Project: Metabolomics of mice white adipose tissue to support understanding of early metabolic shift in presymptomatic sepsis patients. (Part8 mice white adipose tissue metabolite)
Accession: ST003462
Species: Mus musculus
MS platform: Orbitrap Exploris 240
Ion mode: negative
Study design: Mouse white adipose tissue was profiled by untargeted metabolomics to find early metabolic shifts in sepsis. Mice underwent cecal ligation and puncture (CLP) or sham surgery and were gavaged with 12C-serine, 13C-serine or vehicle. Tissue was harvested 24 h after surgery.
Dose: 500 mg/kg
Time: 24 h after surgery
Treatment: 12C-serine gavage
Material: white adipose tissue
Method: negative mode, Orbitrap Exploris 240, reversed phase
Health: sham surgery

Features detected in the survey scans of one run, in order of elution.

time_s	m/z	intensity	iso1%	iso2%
113	323.029	9.6e4	-	-
114	326.830	7.2e4	15	-
114	153.900	3.4e4	-	-
115	189.858	4.4e4	-	-
116	246.965	3.9e4	-	-
116	339.838	3.4e4	-	-
116	230.843	4.7e4	-	-
116	482.790	3.2e4	-	-
117	228.846	7.2e4	-	-
118	317.937	3.1e4	-	-
120	340.855	3.0e4	-	-
120	167.928	2.8e4	-	-
121	177.957	3.3e4	-	-
121	145.881	6.9e4	-	-
121	119.907	4.2e4	-	-
121	211.918	4.0e4	-	-
121	255.861	2.6e4	-	-
121	227.879	2.6e4	-	-
121	163.897	2.6e4	-	-
122	102.934	6.6e4	-	-
122	221.947	5.3e4	-	-
126	233.947	1.1e5	-	-
126	187.042	1.0e5	-	-
126	262.909	9.3e4	-	-
126	379.877	7.8e4	-	-
126	334.880	6.7e4	-	-
126	173.962	6.4e4	-	-
126	178.920	6.3e4	-	-
126	256.911	6.2e4	-	-
126	259.910	6.2e4	-	-
126	188.949	6.1e4	-	-
126	169.899	6.1e4	-	-
126	260.909	6.0e4	-	-
126	346.880	5.9e4	-	-
126	422.896	5.8e4	-	-
126	179.928	5.4e4	-	-
126	189.957	4.9e4	-	-
126	225.915	4.8e4	-	-
126	227.937	4.4e4	-	-
126	264.912	4.3e4	-	-
126	412.867	4.1e4	-	-
126	377.898	4.0e4	-	-
126	171.896	3.7e4	-	-
126	261.910	3.7e4	-	-
126	144.959	3.5e4	-	-
126	229.952	3.3e4	-	-
126	258.909	3.1e4	-	-
126	172.947	3.1e4	-	-
126	537.809	3.1e4	-	-
126	369.848	5.3e4	-	-
126	350.875	3.7e4	-	-
126	381.878	3.7e4	-	-
126	217.883	2.9e4	-	-
128	201.957	1.3e5	-	-
132	173.926	1.2e5	-	-
132	143.884	9.8e4	-	-
132	195.811	9.6e4	-	-
132	85.947	8.8e4	-	-
132	119.908	8.4e4	-	-
132	169.907	7.2e4	-	-
132	230.843	4.8e4	-	-
132	203.844	4.0e4	-	-
132	177.845	3.9e4	-	-
132	163.897	3.8e4	-	-
132	115.921	3.5e4	-	-
132	99.926	3.4e4	-	-
132	130.936	3.3e4	-	-
132	101.934	3.1e4	-	-
132	134.895	3.1e4	-	-
133	228.846	7.6e4	-	-
133	211.831	2.9e4	-	-
135	463.794	5.6e4	-	-
135	102.934	7.5e4	-	-
142	257.857	3.4e4	-	-
142	218.868	3.3e4	-	-
142	102.934	6.9e4	-	-
142	210.879	6.6e4	-	-
143	133.907	1.1e5	-	-
143	145.881	8.1e4	-	-
144	102.934	7.7e4	-	-
145	145.941	5.4e4	-	-
146	159.869	4.7e4	-	-
146	461.795	4.3e4	33	-
146	98.907	4.1e4	-	-
146	207.918	2.7e4	-	-
147	153.900	3.3e4	-	-
147	189.858	3.3e4	-	-
147	416.797	2.6e4	-	-
148	183.848	3.4e4	-	-
149	306.077	1.2e5	-	-
149	210.885	3.0e4	-	-
150	111.020	3.6e4	-	-
152	216.871	4.3e4	-	-
155	242.887	8.2e4	-	-
155	101.934	3.6e4	-	-
156	144.923	1.2e5	-	-
156	119.908	8.4e4	-	-
156	163.897	4.2e4	-	-
156	115.921	4.0e4	-	-
156	130.936	3.8e4	-	-
156	134.895	3.7e4	-	-
156	215.905	3.1e4	-	-
158	128.035	4.6e4	-	-
158	262.929	3.7e4	-	-
159	102.934	7.6e4	-	-
160	133.907	1.1e5	-	-
160	91.912	9.4e4	-	-
161	303.913	8.0e4	-	-
161	218.868	3.1e4	-	-
162	293.885	1.2e5	-	-
162	99.926	3.3e4	-	-
163	267.887	3.6e4	-	-
163	171.904	2.9e4	-	-
163	208.935	2.9e4	-	-
164	102.934	7.1e4	-	-
165	248.904	9.0e4	-	-
165	216.870	4.0e4	-	-
167	654.720	3.3e4	-	-
168	275.919	8.3e4	-	-
168	145.941	5.0e4	-	-
168	218.868	3.2e4	-	-
169	123.878	1.1e5	-	-
169	165.844	8.9e4	-	-
169	283.856	7.1e4	-	-
169	119.908	6.8e4	-	-
169	217.871	3.4e4	-	-
170	255.861	3.4e4	-	-
170	121.905	2.8e4	-	-
172	102.934	7.7e4	-	-
172	646.686	3.0e4	-	-
172	128.871	3.0e4	-	-
174	161.926	4.0e4	-	-
175	226.900	8.2e4	-	-
176	309.856	5.9e4	-	-
176	240.872	5.1e4	-	-
176	99.926	3.1e4	-	-
176	232.859	3.0e4	-	-
176	148.939	2.8e4	-	-
178	208.934	2.8e4	-	-
181	102.934	8.5e4	-	-
181	159.860	3.6e4	-	-
182	220.909	6.6e4	-	-
182	145.941	4.7e4	-	-
183	217.871	3.2e4	-	-
184	173.876	4.0e4	-	-
184	171.879	5.3e4	-	-
186	102.934	8.4e4	-	-
187	104.929	3.6e4	-	-
188	133.907	1.2e5	-	-
188	244.884	2.8e4	-	-
190	191.867	3.5e4	-	-
190	455.758	3.5e4	-	-
194	145.941	5.0e4	-	-
196	195.907	4.6e4	-	-
199	208.935	2.8e4	-	-
201	611.718	4.2e4	-	-
201	210.885	2.7e4	-	-
202	498.785	6.4e4	23	78
203	224.921	3.2e4	-	-
205	217.871	3.5e4	-	-
207	218.867	3.1e4	-	-
209	126.874	4.5e4	-	-
211	216.871	3.2e4	-	-
213	657.717	3.8e4	-	-
214	102.934	8.0e4	-	-
214	311.852	2.6e4	-	-
214	133.907	1.1e5	-	-
215	469.781	3.1e4	-	-
217	216.870	4.6e4	-	-
217	217.871	2.9e4	-	-
217	261.851	2.8e4	-	-
219	102.934	8.7e4	-	-
221	342.825	3.0e4	-	-
222	133.907	1.2e5	-	-
222	295.882	4.2e4	-	-
223	455.787	3.9e4	-	-
223	117.929	3.6e4	-	-
225	115.921	3.2e4	-	-
225	134.895	2.6e4	-	-
226	165.005	1.1e5	-	-
226	119.908	7.7e4	-	-
226	85.947	7.2e4	-	-
226	163.897	3.7e4	-	-
226	101.934	3.0e4	-	-
227	217.871	2.9e4	-	-
229	285.853	4.9e4	-	-
234	453.786	7.0e4	-	-
234	107.907	2.6e4	-	-
235	656.715	1.2e5	-	-
235	155.910	6.7e4	-	-
235	117.936	4.1e4	-	-
235	484.789	3.7e4	-	-
235	554.720	2.6e4	-	-
236	265.890	9.3e4	-	-
236	216.871	3.9e4	-	-
237	252.916	8.9e4	-	-
240	145.941	5.5e4	-	-
240	157.931	3.3e4	-	-
241	343.031	8.0e4	-	-
241	158.908	8.0e4	-	-
241	302.063	7.5e4	-	-
241	397.214	6.0e4	-	-
241	185.947	4.6e4	-	-
241	106.944	4.4e4	-	-
241	548.939	3.8e4	-	-
241	175.942	3.6e4	-	-
241	292.034	3.3e4	-	-
241	309.070	3.1e4	-	-
241	589.942	3.1e4	-	-
241	320.864	3.1e4	-	-
241	506.168	2.7e4	-	-
241	257.078	2.6e4	-	-
241	298.050	9.1e4	-	-
241	424.235	9.0e4	-	-
241	475.376	8.9e4	-	-
241	266.023	8.9e4	-	-
241	103.920	7.9e4	-	-
241	372.193	7.2e4	-	-
241	432.011	7.1e4	-	-
241	702.096	7.0e4	36	-
241	188.941	7.0e4	21	-
241	300.992	6.2e4	-	-
241	87.925	5.6e4	-	-
241	233.051	5.5e4	-	-
241	416.201	5.5e4	-	-
241	302.989	5.5e4	-	-
241	326.206	5.3e4	-	-
241	589.370	4.9e4	-	-
241	484.189	4.8e4	-	-
241	140.150	4.6e4	-	-
241	398.006	4.4e4	-	-
241	229.937	4.3e4	-	-
241	397.276	4.2e4	-	-
241	344.039	4.0e4	-	-
241	383.232	3.9e4	-	-
241	393.202	3.8e4	-	-
241	299.058	3.8e4	-	-
241	273.048	3.6e4	-	-
241	442.016	3.5e4	-	-
241	543.158	3.5e4	-	-
241	335.055	3.4e4	-	-
241	527.163	3.4e4	-	-
241	305.870	3.4e4	-	-
241	258.085	3.1e4	-	-
241	303.070	3.0e4	-	-
241	242.091	2.9e4	-	-
241	498.160	2.7e4	-	-
242	520.375	1.1e5	-	-
242	267.012	8.4e4	-	-
242	335.228	8.2e4	-	-
242	403.008	7.2e4	-	-
242	369.189	7.1e4	-	-
242	327.084	4.0e4	-	-
242	189.858	4.0e4	-	-
242	638.309	3.8e4	-	-
242	230.047	3.8e4	-	-
242	223.073	3.6e4	-	-
242	474.370	3.3e4	-	-
242	268.020	3.3e4	-	-
242	443.220	3.1e4	-	-
242	377.223	3.0e4	-	-
242	89.941	2.8e4	-	-
242	264.009	2.7e4	-	-
243	493.211	1.1e5	-	-
243	128.878	1.1e5	-	-
243	378.212	1.0e5	-	-
243	240.076	8.6e4	-	-
243	274.859	7.3e4	21	-
243	424.217	6.3e4	-	-
243	213.918	5.4e4	-	-
243	330.072	5.2e4	-	-
243	447.206	5.1e4	-	-
243	443.005	4.3e4	-	-
243	434.011	3.9e4	-	-
243	92.920	3.7e4	-	-
243	256.119	3.2e4	-	-
243	431.003	3.0e4	-	-
243	577.941	2.8e4	-	-
243	349.868	8.8e4	-	-
243	274.038	7.7e4	-	-
243	187.861	5.4e4	-	-
243	339.838	5.4e4	-	-
243	283.060	4.4e4	-	-
243	352.054	4.4e4	-	-
243	153.900	4.2e4	-	-
243	203.889	3.7e4	-	-
243	193.877	3.5e4	-	-
243	183.848	3.5e4	-	-
243	149.887	3.1e4	-	-
243	398.059	2.9e4	-	-
243	238.858	2.8e4	-	-
243	560.939	2.7e4	-	-
243	185.845	2.6e4	-	-
244	345.028	2.7e4	-	-
245	343.995	9.3e4	-	-
246	143.884	7.9e4	-	-
246	151.897	3.9e4	-	-
246	218.868	3.6e4	-	-
247	119.908	1.2e5	-	-
247	189.871	1.2e5	-	-
247	213.873	1.2e5	-	-
247	85.947	1.1e5	-	-
247	265.890	9.1e4	-	-
247	101.934	7.9e4	-	-
247	134.895	5.4e4	-	-
247	115.921	5.3e4	-	-
247	163.897	5.0e4	-	-
247	99.926	4.9e4	-	-
247	130.936	3.7e4	-	-
247	121.905	3.6e4	-	-
247	98.939	2.9e4	-	-
247	159.860	2.8e4	-	-
248	102.934	7.9e4	-	-
248	145.881	4.6e4	-	-
248	232.859	3.2e4	-	-
249	123.878	1.0e5	-	-
249	173.876	3.1e4	-	-
250	133.907	1.2e5	-	-
250	220.909	6.8e4	-	-
250	463.793	5.3e4	-	-
250	155.910	5.2e4	-	-
250	161.894	3.6e4	-	-
250	228.897	2.7e4	-	-
251	656.715	1.2e5	-	-
251	275.919	8.3e4	-	-
251	162.893	7.8e4	-	-
251	141.912	6.8e4	-	-
251	227.901	3.7e4	-	-
251	461.795	3.5e4	-	-
251	158.893	3.3e4	-	-
251	93.909	3.2e4	-	-
251	248.904	1.3e5	-	-
251	496.790	5.4e4	31	-
251	654.720	3.2e4	55	-
252	465.787	1.3e5	-	-
252	498.785	7.0e4	21	81
252	160.893	5.7e4	-	-
252	309.856	4.9e4	-	-
252	315.864	3.9e4	-	-
252	190.888	3.2e4	-	-
252	235.910	2.9e4	-	-
253	303.914	1.2e5	-	-
253	252.916	1.1e5	-	-
253	352.853	1.0e5	-	-
253	611.718	4.8e4	34	-
253	157.863	4.5e4	-	-
253	342.825	4.3e4	-	-
253	657.716	4.3e4	47	-
253	469.781	3.5e4	-	-
253	88.933	2.8e4	-	-
253	224.921	2.8e4	-	-
253	261.851	2.8e4	-	-
253	164.895	3.6e4	-	-
254	453.786	8.4e4	-	-
254	98.907	4.5e4	-	-
256	305.860	3.2e4	-	-
256	234.928	7.1e4	-	-
256	255.936	3.4e4	-	-
257	232.930	1.2e5	-	-
257	263.866	4.9e4	-	-
257	380.886	3.0e4	-	-
260	334.838	2.9e4	-	-
262	119.907	4.0e4	-	-
262	267.887	3.3e4	-	-
262	137.036	7.1e4	-	-
262	253.965	4.2e4	-	-
263	133.907	9.2e4	-	-
264	509.797	3.0e4	-	-
265	102.934	7.6e4	-	-
267	646.687	3.2e4	38	-
271	227.905	1.3e5	-	-
271	247.962	1.2e5	-	-
271	103.040	7.4e4	-	-
271	229.902	6.9e4	-	-
271	239.931	4.9e4	-	-
271	212.882	3.5e4	-	-
272	98.907	4.8e4	-	-
272	191.020	4.3e4	-	-
274	250.922	9.5e4	-	-
274	296.956	4.8e4	-	-
274	455.787	4.0e4	-	-
276	403.904	8.4e4	-	-
276	405.901	7.7e4	-	-
276	359.031	6.1e4	-	-
276	371.921	5.4e4	-	-
279	211.831	2.7e4	-	-
280	133.907	1.1e5	-	-
280	283.856	1.1e5	-	-
280	119.908	5.1e4	-	-
280	128.871	2.7e4	-	-
280	184.856	2.6e4	-	-
283	178.880	4.4e4	-	-
284	153.900	6.7e4	-	-
284	267.848	4.7e4	-	-
284	163.929	3.7e4	-	-
284	147.942	2.9e4	-	-
286	137.036	3.2e4	-	-
286	259.816	3.1e4	-	-
288	337.044	7.9e4	-	-
289	133.907	9.5e4	-	-
